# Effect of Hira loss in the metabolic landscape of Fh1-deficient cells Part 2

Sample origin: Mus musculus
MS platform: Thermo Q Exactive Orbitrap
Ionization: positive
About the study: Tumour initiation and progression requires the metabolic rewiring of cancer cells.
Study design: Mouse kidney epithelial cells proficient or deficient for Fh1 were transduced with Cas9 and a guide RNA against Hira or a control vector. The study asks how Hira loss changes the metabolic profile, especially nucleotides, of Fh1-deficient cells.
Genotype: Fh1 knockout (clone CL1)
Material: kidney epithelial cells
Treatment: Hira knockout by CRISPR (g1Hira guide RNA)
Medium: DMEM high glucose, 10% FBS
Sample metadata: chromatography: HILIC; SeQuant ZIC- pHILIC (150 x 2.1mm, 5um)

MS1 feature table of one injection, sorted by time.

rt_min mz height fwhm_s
16.22 830.946 2.2e5 6
16.22 763.632 1.6e5 17
16.24 826.767 1.6e5 8
16.26 98.984 8.1e5 13
16.30 831.028 2.1e5 5
16.30 708.943 2.0e5 17
16.30 831.196 1.8e5 10
16.32 708.873 2.5e5 41
16.34 218.186 3.1e5 53
16.34 708.802 2.6e5 6
16.34 708.729 1.4e5 23
16.36 164.067 3.6e5 225
16.36 177.054 1.9e5 152
16.36 212.063 1.4e5 33
16.39 763.322 2.0e5 17
16.41 240.142 3.2e5 322
16.43 763.555 1.8e5 15
16.43 767.257 1.4e5 15
16.47 354.035 1.5e5 115
16.49 212.127 1.4e5 45
16.54 88.076 7.0e5 144
16.56 98.984 7.8e5 18
16.56 709.159 1.6e5 9
16.60 104.107 1.4e5 10
16.66 98.984 8.3e5 10
16.75 617.947 1.5e5 34
16.75 830.945 1.4e5 18
16.81 763.478 1.9e5 33
16.81 709.088 1.5e5 10
16.86 241.154 5.2e5 326
16.86 279.159 3.9e5 330
16.86 344.034 3.7e5 271
16.86 391.284 2.4e5 380
16.88 98.984 7.7e5 9
16.92 831.280 1.8e5 10
16.92 763.245 1.4e5 21
17.00 763.555 1.6e5 15
17.00 830.861 1.4e5 23
17.05 217.107 3.3e5 328
17.05 831.030 2.1e5 8
